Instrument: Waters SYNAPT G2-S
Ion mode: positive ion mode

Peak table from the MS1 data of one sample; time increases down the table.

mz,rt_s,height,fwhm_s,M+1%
114.948,295,2.0e2,5,-
170.128,295,2.5e2,3,-
111.985,297,1.3e2,4,-
446.269,298,2.4e2,1,-
199.180,298,1.5e2,1,-
171.113,298,1.4e2,2,-
447.254,301,2.8e2,3,45
194.117,301,1.4e2,2,-
279.092,302,2.6e2,2,-
491.277,302,2.6e2,4,-
111.984,302,1.3e2,2,-
167.154,303,2.2e2,1,-
171.149,304,1.9e2,3,-
446.263,305,1.4e2,5,-
447.250,305,2.4e2,4,-
291.138,305,1.7e2,2,-
154.978,305,1.6e2,1,-
229.049,306,1.5e2,1,-
279.095,306,2.2e2,1,-
279.091,307,1.4e2,1,-
491.281,308,1.8e2,2,-
171.149,309,2.5e2,3,-
98.961,310,1.4e2,4,-
175.984,310,1.4e2,3,-
230.246,310,1.3e2,5,-
194.117,311,1.8e2,1,-
175.625,313,1.6e2,2,-
173.984,313,2.6e2,1,-
331.214,313,2.2e2,3,-
158.012,313,2.9e2,2,-
301.284,313,1.8e2,6,-
447.267,313,1.5e2,3,-
59.061,313,1.3e2,1,-
114.948,314,2.1e2,3,-
150.113,314,2.0e2,5,-
129.102,314,1.9e2,2,-
256.963,314,1.5e2,3,-
139.123,314,1.9e2,2,-
171.149,314,2.3e2,3,-
194.118,314,1.9e2,2,-
205.162,314,2.3e2,1,-
159.969,314,1.7e2,2,-
171.113,314,1.7e2,2,-
240.232,315,2.0e2,2,-
175.625,315,1.4e2,2,-
514.292,315,1.3e2,3,-
240.236,315,1.4e2,2,-
104.993,316,1.3e2,2,-
256.964,317,1.6e2,5,-
158.012,317,2.7e2,5,-
129.103,317,2.0e2,2,-
331.212,317,1.8e2,3,-
325.212,317,1.4e2,3,-
150.111,318,2.1e2,1,-
447.274,318,1.3e2,2,-
492.277,318,2.7e2,2,-
240.231,318,2.2e2,2,-
301.287,318,1.5e2,3,-
279.090,320,2.1e2,1,-
279.093,320,2.2e2,5,-
154.978,321,1.8e2,1,-
291.136,322,3.0e2,4,-
240.232,322,2.5e2,3,-
125.107,324,1.4e2,4,-
421.236,324,1.6e2,5,-
157.977,324,1.9e2,2,-
513.306,324,1.3e2,2,-
331.212,325,2.5e2,5,-
448.253,325,2.1e2,2,-
325.212,325,1.6e2,3,-
124.025,325,1.4e2,5,-
492.280,326,1.6e2,3,-
187.127,326,1.3e2,2,-
59.061,327,1.8e2,6,-
256.964,327,1.5e2,2,-
514.301,327,1.5e2,1,-
786.224,327,1.3e2,2,-
194.118,328,1.4e2,2,-
463.245,328,1.6e2,1,-
477.261,329,1.6e2,2,-
279.094,329,2.4e2,2,-
129.102,329,2.1e2,2,-
159.970,329,1.4e2,4,-
175.625,329,1.3e2,2,-
154.977,329,1.3e2,6,-
173.985,330,2.2e2,2,-
171.113,330,1.7e2,4,-
125.107,330,1.5e2,3,-
194.117,330,2.2e2,1,-
301.285,330,1.7e2,3,-
448.255,331,2.7e2,4,-
114.948,331,2.2e2,2,-
421.232,331,1.9e2,2,-
291.134,332,2.8e2,3,-
111.985,332,1.5e2,3,-
331.715,332,1.6e2,2,-
492.280,333,2.0e2,4,-
199.180,333,1.8e2,2,-
187.125,333,1.9e2,1,-
171.149,333,2.8e2,2,-
513.310,334,1.7e2,2,-
171.113,334,1.4e2,2,-
331.213,334,2.1e2,4,-
514.295,334,1.6e2,1,-
147.011,334,1.5e2,4,-
388.178,334,1.4e2,2,-
150.112,335,1.8e2,5,-
175.626,335,1.7e2,2,-
158.009,335,1.5e2,3,-
230.251,335,1.4e2,3,-
279.093,337,2.4e2,3,-
139.123,337,2.7e2,2,-
129.103,337,1.7e2,3,-
492.278,338,2.0e2,3,-
125.108,338,1.5e2,2,-
170.129,338,2.1e2,1,-
98.961,339,2.1e2,4,-
325.211,339,1.5e2,3,-
59.060,339,2.6e2,2,-
331.713,340,1.4e2,2,-
121.098,341,1.6e2,2,-
256.966,341,1.5e2,1,-
492.282,341,2.0e2,2,-
194.117,341,1.8e2,1,-
558.321,341,1.3e2,2,-
129.101,342,1.9e2,4,-
448.255,342,2.1e2,3,-
150.112,342,1.6e2,2,-
279.091,342,2.1e2,3,-
492.276,343,1.5e2,2,-
301.285,344,1.9e2,3,-
256.962,344,1.8e2,4,-
514.291,344,1.9e2,2,-
139.123,344,2.9e2,2,-
331.212,344,1.8e2,2,-
230.247,345,1.3e2,1,-
492.282,345,1.4e2,2,-
171.112,345,2.3e2,2,-
199.179,345,1.6e2,5,-
463.247,345,1.4e2,3,-
331.716,346,1.8e2,1,-
187.126,346,2.0e2,2,-
325.211,346,1.5e2,10,-
129.102,346,1.7e2,3,-
301.284,347,1.5e2,1,-
150.112,347,1.4e2,2,-
59.060,347,2.0e2,1,-
256.962,347,1.8e2,2,-
492.286,347,1.6e2,5,-
386.748,348,1.5e2,3,-
558.316,348,1.7e2,3,-
175.626,348,1.5e2,2,-
199.179,349,1.7e2,3,-
477.261,349,1.3e2,2,-
513.309,350,2.0e2,3,-
294.253,351,1.3e2,2,-
159.970,351,1.5e2,7,-
448.257,352,2.7e2,1,-
256.962,352,2.1e2,2,-
331.208,352,1.4e2,2,-
492.278,353,2.0e2,1,-
171.112,353,1.8e2,1,-
491.281,353,2.8e2,3,-
199.179,353,1.8e2,2,-
331.211,354,1.5e2,3,63
111.984,354,2.1e2,2,-
240.232,354,1.9e2,1,-
448.257,354,1.9e2,3,-
301.283,354,1.6e2,5,-
150.112,355,1.9e2,3,-
173.983,355,2.2e2,1,-
124.024,355,1.6e2,2,-
279.092,355,2.6e2,1,-
256.964,355,3.0e2,2,-
513.310,355,2.0e2,1,-
175.626,356,1.3e2,3,-
59.061,356,2.3e2,1,-
187.130,356,1.7e2,1,-
125.107,357,1.5e2,3,-
129.102,357,2.0e2,2,-
153.139,357,1.4e2,2,-
325.213,357,1.7e2,2,-
194.118,358,2.0e2,3,-
448.253,358,2.4e2,4,-
150.112,358,2.1e2,2,-
463.246,358,1.3e2,3,-
291.132,359,1.4e2,1,-
171.150,359,2.0e2,4,-
503.283,359,1.3e2,1,-
114.948,359,1.9e2,2,-
157.974,360,2.8e2,3,-
492.281,361,2.1e2,1,-
388.176,361,1.5e2,1,-
514.292,361,1.4e2,7,-
159.970,361,1.7e2,9,-
111.984,361,1.3e2,5,-
171.148,361,2.7e2,4,-
331.214,361,2.7e2,2,-
448.256,361,2.1e2,5,-
158.014,361,2.1e2,2,-
